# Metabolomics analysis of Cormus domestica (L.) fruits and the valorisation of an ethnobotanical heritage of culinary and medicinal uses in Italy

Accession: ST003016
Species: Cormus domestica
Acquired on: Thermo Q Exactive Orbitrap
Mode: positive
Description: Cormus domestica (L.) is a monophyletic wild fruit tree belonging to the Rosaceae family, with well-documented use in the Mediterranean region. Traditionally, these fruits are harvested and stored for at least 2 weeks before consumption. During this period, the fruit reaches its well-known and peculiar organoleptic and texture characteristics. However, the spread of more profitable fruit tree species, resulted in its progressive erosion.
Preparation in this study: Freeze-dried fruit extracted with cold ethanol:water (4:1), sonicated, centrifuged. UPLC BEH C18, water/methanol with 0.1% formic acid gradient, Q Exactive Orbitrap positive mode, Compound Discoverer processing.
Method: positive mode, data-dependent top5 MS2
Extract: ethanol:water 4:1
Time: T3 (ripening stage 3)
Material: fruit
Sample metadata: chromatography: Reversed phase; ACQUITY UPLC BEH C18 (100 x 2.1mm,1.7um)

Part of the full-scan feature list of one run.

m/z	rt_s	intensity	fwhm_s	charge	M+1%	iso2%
88.065	397	2.3e6	2	-	-	-
88.064	397	2.2e6	2	-	-	-
449.768	397	2.1e6	4	2	45	-
423.257	397	1.9e6	4	-	-	-
397.331	397	1.9e6	4	-	-	-
419.330	397	1.9e6	4	2	59	-
79.075	397	1.5e6	8	-	-	-
882.565	397	1.4e6	2	-	-	-
90.619	397	1.4e6	4	-	-	-
90.617	397	1.3e6	4	-	-	-
439.270	397	1.2e6	4	-	-	-
114.091	397	1.1e6	130	-	-	-
431.783	397	1.1e6	2	-	-	-
426.772	397	1.1e6	4	2	62	-
99.324	397	9.9e5	3	-	-	-
483.763	397	8.7e5	4	-	-	-
422.762	397	7.1e5	3	-	-	-
575.433	398	3.4e6	4	1	25	-
452.777	398	2.2e6	5	2	65	-
383.957	398	1.4e6	3	-	-	-
837.653	398	1.4e6	5	1	54	-
430.322	398	1.3e6	6	2	41	-
91.461	398	9.0e5	3	-	-	-
586.424	398	7.5e5	4	-	-	-
246.170	398	5.2e5	5	-	-	-
353.145	398	2.2e6	3	-	-	-
115.039	398	1.2e6	9	-	-	-
141.127	398	7.5e5	4	-	-	-
201.148	398	7.5e5	8	-	-	-
509.886	399	3.1e6	4	2	64	-
209.153	399	2.9e6	4	-	-	-
299.110	399	2.6e6	3	-	-	-
231.135	399	1.8e6	3	-	-	-
191.143	399	1.3e6	4	-	-	-
340.260	399	8.2e5	5	-	-	-
277.128	399	7.9e5	2	-	-	-
279.120	399	7.7e5	10	-	-	-
301.163	400	2.7e6	4	-	-	-
520.876	400	2.2e6	3	2	68	-
355.173	400	1.4e6	4	-	-	-
165.091	400	9.4e5	6	-	-	-
237.185	400	7.7e5	3	-	-	-
469.277	400	7.3e5	3	-	-	-
395.793	400	5.7e5	4	2	76	-
207.135	401	3.5e6	4	-	-	-
253.141	401	3.1e6	5	1	13	-
99.044	401	2.0e6	141	-	-	-
185.153	401	2.0e6	4	-	-	-
167.143	401	1.9e6	4	-	-	-
269.136	401	1.7e6	6	-	-	-
213.148	401	1.6e6	4	-	-	-
295.188	401	1.5e6	3	-	-	-
197.114	401	1.2e6	8	-	-	-
263.125	401	1.1e6	6	-	-	-
327.178	401	1.0e6	11	-	-	-
321.167	402	8.0e5	11	-	-	-
197.078	402	5.2e5	11	-	-	-
443.225	402	5.5e5	10	-	-	-
293.136	403	2.9e6	7	1	16	-
331.209	403	1.8e6	7	-	-	-
339.141	403	1.3e6	4	-	-	-
367.172	403	1.0e6	11	-	-	-
373.147	403	9.0e5	3	-	-	-
316.212	403	7.9e5	5	-	-	-
397.183	403	7.6e5	9	-	-	-
241.177	403	5.0e5	6	-	-	-
395.204	403	4.7e5	7	-	-	-
323.146	404	2.8e6	7	1	16	-
117.091	404	1.5e6	28	-	-	-
325.162	404	1.2e6	10	-	-	-
318.191	404	8.7e5	3	-	-	-
350.217	404	8.7e5	6	-	-	-
346.222	404	7.9e5	4	-	-	-
309.227	404	6.7e5	7	-	-	-
150.091	404	5.4e5	3	-	-	-
322.186	404	5.4e5	8	-	-	-
130.965	404	5.3e5	159	-	-	-
164.107	404	4.9e5	3	-	-	-
327.141	405	5.4e6	6	1	15	-
279.157	405	2.2e6	4	-	-	-
162.991	405	1.3e6	9	-	-	-
365.193	405	8.9e5	11	-	-	-
343.115	405	8.1e5	4	-	-	-
642.966	406	1.3e6	3	2	72	-
653.956	406	1.2e6	3	2	65	-
631.975	406	1.2e6	3	2	89	-
421.652	406	9.7e5	3	3	79	-
436.307	406	7.9e5	3	3	93	-
125.986	407	3.0e6	14	-	-	-
311.146	407	2.0e6	7	1	17	-
337.162	407	9.4e5	5	-	-	-
305.136	407	4.9e5	7	-	-	-
129.052	407	4.1e6	11	1	7	-
167.143	407	2.8e6	3	-	-	-
185.153	407	2.5e6	3	-	-	-
577.418	407	2.3e6	3	2	64	-
143.034	407	1.2e6	5	-	-	-
115.039	407	1.1e6	37	-	-	-
140.068	407	1.1e6	9	-	-	-
385.183	407	8.7e5	5	-	-	-
